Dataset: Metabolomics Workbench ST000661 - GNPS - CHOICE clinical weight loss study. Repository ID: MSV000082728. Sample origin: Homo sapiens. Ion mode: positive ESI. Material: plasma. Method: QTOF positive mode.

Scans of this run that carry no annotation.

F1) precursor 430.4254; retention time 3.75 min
strong (>30%): 395.3851 377.3785
medium (5-30%): 359.3597 195.0362 191.1093 181.1548 177.1653 165.0888 85.1043 71.0900
weak (<5%): 371.0411

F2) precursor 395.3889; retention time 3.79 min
strong (>30%): 395.3890 201.0437
medium (5-30%): 377.3709 377.3402 335.0705 335.0374 295.1907 294.0105 293.0053 252.1355 233.9847 232.9849 195.0364 158.9992 151.1495 146.8715 140.9869 123.1150 116.9649 98.9397
weak (<5%): 378.3369 135.1167

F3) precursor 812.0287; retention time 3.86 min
strong (>30%): 618.0031
medium (5-30%): 812.0316 575.9534 515.8986 441.9872
weak (<5%): 531.9084 339.8851

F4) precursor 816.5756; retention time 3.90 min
strong (>30%): 816.5742
medium (5-30%): 798.5583 184.0754

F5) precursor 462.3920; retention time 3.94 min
strong (>30%): 462.3904 445.3665 444.3876 403.3548
medium (5-30%): 429.0874 427.3556 399.3679 341.0124 289.2238 179.0741 165.0909
weak (<5%): 231.1489

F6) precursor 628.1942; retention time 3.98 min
strong (>30%): 628.1980 445.1185 371.1004 355.0691
medium (5-30%): 593.1550 429.0827 341.0177 297.0845 281.0487 266.9998 241.0723 223.0615 207.0299
weak (<5%): 371.1281 281.0764 147.0666

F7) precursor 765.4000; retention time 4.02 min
strong (>30%): 748.3711
medium (5-30%): 765.4098 765.3930 542.2045 486.1418
weak (<5%): 378.1853 294.0911 238.0256

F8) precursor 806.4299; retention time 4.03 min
strong (>30%): 806.4276
medium (5-30%): 748.3904 748.3595 184.0725
weak (<5%): 195.0411 59.0638

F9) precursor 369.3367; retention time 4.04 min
strong (>30%): 369.3350 85.0686
medium (5-30%): 285.2758 267.2670 224.8890 191.1834 156.9956 116.9693 97.1092 71.0870 57.0749
weak (<5%): 97.1015

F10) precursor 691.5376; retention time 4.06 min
strong (>30%): 691.5363 437.3181 184.0743
medium (5-30%): 673.5123 419.2885 195.0342
weak (<5%): 593.5093 593.3959

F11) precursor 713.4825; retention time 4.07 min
strong (>30%): 713.4839
medium (5-30%): 653.3840 528.2613 472.2159 416.1417 219.1762 163.1165
weak (<5%): 440.2706

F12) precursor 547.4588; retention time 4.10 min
strong (>30%): 530.4534 530.4262
medium (5-30%): 547.4597 427.0062 292.2155 195.0329
weak (<5%): 232.9784

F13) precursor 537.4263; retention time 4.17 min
strong (>30%): 537.4246
medium (5-30%): 479.2681 195.0348 59.0724 59.0654
weak (<5%): 59.0775

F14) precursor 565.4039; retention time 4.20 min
strong (>30%): 371.0543
medium (5-30%): 329.0070 310.9970 195.0361
weak (<5%): 565.3977 353.0450 268.9502 116.9681

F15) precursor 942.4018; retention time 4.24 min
strong (>30%): 942.4016 748.3703 195.0344
medium (5-30%): 882.3470 736.2172 116.9683

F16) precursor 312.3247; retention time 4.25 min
strong (>30%): 312.3260 118.0872
medium (5-30%): 233.9855 118.1009 74.1012
weak (<5%): 183.0792 118.1233 116.9691 95.0495 81.0766 58.0750

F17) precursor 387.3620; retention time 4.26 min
strong (>30%): 387.3654 195.0360 193.0185 116.9676
medium (5-30%): 369.3449 369.0445 327.0826 173.1285 156.9995 134.9817 85.0652
weak (<5%): 290.8661 259.2438 220.9946 132.9615

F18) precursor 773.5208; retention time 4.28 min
strong (>30%): 773.5214
medium (5-30%): 579.4569 219.1716
weak (<5%): 579.4781 195.0371 184.0771

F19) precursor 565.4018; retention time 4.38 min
strong (>30%): 371.0538
medium (5-30%): 565.4043 329.0074 310.9969 195.0358
weak (<5%): 353.0438 268.9492 116.9681

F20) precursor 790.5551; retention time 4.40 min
strong (>30%): 790.5529 772.5417 184.0734
medium (5-30%): 756.5527 730.4963
weak (<5%): 773.5461 772.4755 756.6110 702.4644 605.5492 550.3399 430.3794 360.1702 196.0351

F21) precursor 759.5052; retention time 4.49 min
strong (>30%): 759.5043 219.1737 184.0723
medium (5-30%): 742.5021 701.3669 699.4758 655.3740 518.2057 371.0520 185.0746 177.1255
weak (<5%): 742.4467 637.4273 565.0832 281.0506

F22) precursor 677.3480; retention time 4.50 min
strong (>30%): 677.3428 617.1761
medium (5-30%): 558.1768 59.0646
weak (<5%): 617.4531 617.3462 617.2255 616.1971 339.3592 339.3452 338.3485 184.0720

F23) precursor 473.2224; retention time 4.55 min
strong (>30%): 473.2209 417.1590
medium (5-30%): 361.0953 165.0321 147.0206
weak (<5%): 305.0337 229.0020 210.9917 147.1169

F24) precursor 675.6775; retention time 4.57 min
strong (>30%): 185.0755 184.0726
medium (5-30%): 186.0799
weak (<5%): 675.6699 673.3974 338.3379 124.9987

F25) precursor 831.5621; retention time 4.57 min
strong (>30%): 831.5535
medium (5-30%): 772.4536 624.3612 460.1477 231.1750 219.1738 195.0354 184.0697
weak (<5%): 813.5535 813.4408 771.4169 233.1657 195.0525 184.0881 175.1103

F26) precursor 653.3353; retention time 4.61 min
strong (>30%): 653.3343
medium (5-30%): 635.1901 597.1316 541.1562

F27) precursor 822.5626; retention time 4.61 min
strong (>30%): 822.5582 804.5515
medium (5-30%): 184.0729
weak (<5%): 763.4879 628.2892 385.1670

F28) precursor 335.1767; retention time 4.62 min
strong (>30%): 335.1738 279.1157 256.9705 232.9808
medium (5-30%): 279.1345 271.2092 265.1352 256.1751 233.9862 215.1670 196.9654 159.0773 148.8869 57.0851 57.0764
weak (<5%): 243.1706 209.1288 98.9780

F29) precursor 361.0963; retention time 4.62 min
strong (>30%): 361.0972
medium (5-30%): 305.0332 279.1089 223.0574 215.1437 195.0342 159.0800 147.0196 57.0739
weak (<5%): 257.0089 240.9868 187.1102 116.9700 83.0484

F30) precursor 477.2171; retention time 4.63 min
strong (>30%): 417.1578 361.0950 335.1754 279.1156
medium (5-30%): 477.2123 305.0359 271.2036 223.0514 215.1442 159.0775
weak (<5%): 335.2063 283.1446 277.1407 243.1774 241.0635 213.1661 147.1159 147.0198

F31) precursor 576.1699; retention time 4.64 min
strong (>30%): 576.1736 520.1072 479.0820 463.0446
medium (5-30%): 497.0873 299.0287
weak (<5%): 535.1455 520.1404 519.6580 481.2855 479.1196 315.0475

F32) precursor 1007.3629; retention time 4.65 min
strong (>30%): 1007.3521 895.2308
medium (5-30%): 951.3843 951.3376 951.3031 951.2828
weak (<5%): 688.0450 463.0508 184.0692

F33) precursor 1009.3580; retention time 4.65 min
strong (>30%): 1009.3643 953.3007 389.0638 371.0575 195.0347
medium (5-30%): 897.2311
weak (<5%): 962.5969 949.0036 897.2635 643.2954 481.0744

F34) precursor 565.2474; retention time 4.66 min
strong (>30%): 565.2473 509.1835 371.0534
medium (5-30%): 453.1239 335.1769 329.0093 279.1152 271.2047 223.0517 195.0364
weak (<5%): 397.0574 377.0894 310.9970 297.1287 241.0613 215.1429 205.0387 116.9707

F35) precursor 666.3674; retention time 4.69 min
strong (>30%): 666.3671 621.3087
medium (5-30%): 565.2468 509.1853
weak (<5%): 453.1199 433.1526 335.1769 279.1130 223.0526

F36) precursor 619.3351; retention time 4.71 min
strong (>30%): 509.2072 431.1402 279.1180

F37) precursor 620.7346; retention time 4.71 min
strong (>30%): 565.2468 509.1835
medium (5-30%): 566.2455 453.1210 433.1530 397.0621 335.1766 279.1135 271.2057 223.0500 215.1429
weak (<5%): 507.5707 377.0896 297.1275 244.9918 241.1921 241.0633 205.0465

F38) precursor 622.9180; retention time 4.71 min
strong (>30%): 566.2513 510.1886 509.1843
medium (5-30%): 565.2504 454.1263 453.1229 434.1573 433.1556 398.0630 336.1810 335.1779 280.1183 279.1149 272.2095 271.2047 224.0562 223.0520
weak (<5%): 621.3140 620.3447 397.0583 216.1456 215.1441

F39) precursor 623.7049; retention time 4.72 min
strong (>30%): 567.2534 511.1913 510.1887
medium (5-30%): 566.2517 509.1846 455.1291 454.1267 453.1219 435.1608 434.1573 337.1839 336.1795 335.1774 281.1219 280.1186 279.1143 273.2121 272.2092 271.2065 225.0579 224.0558 223.0516

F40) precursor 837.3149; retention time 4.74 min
strong (>30%): 837.3170 643.2911
medium (5-30%): 217.0182
weak (<5%): 819.2920 184.0720

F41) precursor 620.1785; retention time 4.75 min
strong (>30%): 565.2403 509.1831 453.1181
medium (5-30%): 565.2596 433.1544 335.1867 335.1660 279.1139 271.2069 223.0546 215.1488

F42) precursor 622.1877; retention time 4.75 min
strong (>30%): 566.2503 565.2466 510.1891 509.1848
medium (5-30%): 454.1255 453.1211 434.1575 433.1547 397.0580 336.1801 335.1775 280.1175 279.1140 272.2092 271.2049 224.0552 223.0517 215.1423
weak (<5%): 620.3321 398.0625 297.1254 241.0619

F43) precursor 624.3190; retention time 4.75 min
strong (>30%): 624.3177
medium (5-30%): 568.2538 512.1911 511.1934
weak (<5%): 622.3071 567.2493 510.1883 456.1280 455.1299 454.1255 337.1814 336.1808 282.1223 281.1195 280.1204 279.1132 272.2107 271.2053 244.1747 225.0574 224.0544 223.0543

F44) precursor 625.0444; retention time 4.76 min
strong (>30%): 565.2707 565.2339 512.2002 511.2082
medium (5-30%): 568.2613 568.2377 513.1987 338.1826

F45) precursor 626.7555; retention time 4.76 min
strong (>30%): 570.2571 566.2650 513.2003 433.4041
medium (5-30%): 510.1786 272.2148 144.0912

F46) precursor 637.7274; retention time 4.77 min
strong (>30%): 621.3099
medium (5-30%): 565.2429 509.1833
weak (<5%): 509.2148 453.1345 335.1758

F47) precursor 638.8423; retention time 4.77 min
strong (>30%): 621.3099 509.1845
medium (5-30%): 565.2468 453.1211 335.1767 223.0517
weak (<5%): 622.3165 279.1142 271.2055

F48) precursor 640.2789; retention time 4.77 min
strong (>30%): 623.3159
medium (5-30%): 622.3132 567.2527 511.1894 510.1868
weak (<5%): 566.2469 455.1281 454.1257 336.1801

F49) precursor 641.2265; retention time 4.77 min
strong (>30%): 624.3179 623.3140 511.1880
medium (5-30%): 568.2552 567.3024 567.2568 512.1907 510.1968 510.1756 336.1881 224.0560
weak (<5%): 622.3106 337.1821 273.2084 272.2142 223.0547 213.1605

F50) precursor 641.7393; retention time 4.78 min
strong (>30%): 624.3203
medium (5-30%): 600.4256 568.2606 567.2714 512.1896 511.1897 456.1330
weak (<5%): 512.2357 511.2178 336.1817 280.1114 225.0686

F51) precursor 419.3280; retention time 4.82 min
strong (>30%): 275.1662 149.0226
medium (5-30%): 293.1716 127.1490 85.1047 71.0884 57.0748
weak (<5%): 314.9846

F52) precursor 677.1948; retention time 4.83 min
strong (>30%): 617.2056 617.1646 572.9903 572.8817
medium (5-30%): 617.1882 616.1762 446.9783 195.0390

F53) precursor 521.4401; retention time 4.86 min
strong (>30%): 59.0658
medium (5-30%): 485.4084 417.1588 116.9679

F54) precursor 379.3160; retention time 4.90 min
strong (>30%): 379.3130 149.0228
medium (5-30%): 261.1534 256.9984 214.9532 195.0344 157.0960 101.0585
weak (<5%): 121.0305 71.0875 55.0562

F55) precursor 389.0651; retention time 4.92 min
strong (>30%): 195.0360 116.9685
medium (5-30%): 389.0656 371.0539
weak (<5%): 152.9887 134.9793

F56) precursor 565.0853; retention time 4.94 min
strong (>30%): 371.0536
medium (5-30%): 565.0798 329.0068 195.0359
weak (<5%): 353.0434 310.9975 268.9501 116.9688

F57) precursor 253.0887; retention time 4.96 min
strong (>30%): 195.0357 116.9684 59.0641
medium (5-30%): 253.0883 134.9784
weak (<5%): 152.9913 114.9528 88.9386

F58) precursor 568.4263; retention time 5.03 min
strong (>30%): 568.4253
medium (5-30%): 476.3669 374.0614 133.1005
weak (<5%): 510.3046 420.3009 305.2321 281.1945 239.1825 217.1590 209.1306 199.1540 197.1346 187.1465 183.1154 173.1313 171.1248 148.0893 147.1133 145.0979 143.0866 119.0890

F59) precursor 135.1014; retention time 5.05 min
strong (>30%): 135.1022 73.0676
medium (5-30%): 117.0918 89.0612

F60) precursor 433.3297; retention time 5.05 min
strong (>30%): 433.3273 149.0231 85.1034
medium (5-30%): 289.1817 238.9931 197.0456 195.0331 141.1620 116.9659 71.0883 57.0773
weak (<5%): 93.0354

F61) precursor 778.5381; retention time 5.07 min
strong (>30%): 778.5287
medium (5-30%): 694.5240 184.0730
weak (<5%): 748.5145 719.4620 698.5378 697.5370 697.5140 694.5041 347.1244 104.1073

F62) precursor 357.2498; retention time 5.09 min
strong (>30%): 357.2491 348.2463 162.9468
medium (5-30%): 236.2371 222.0241 184.0737 180.9608 118.9221 86.0977
weak (<5%): 348.2774 264.2628 256.9566 136.9326 104.1103 79.0553

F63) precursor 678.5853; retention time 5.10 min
strong (>30%): 186.0777 185.0757 184.0730
medium (5-30%): 187.0802
weak (<5%): 676.4265 660.5649 124.9981
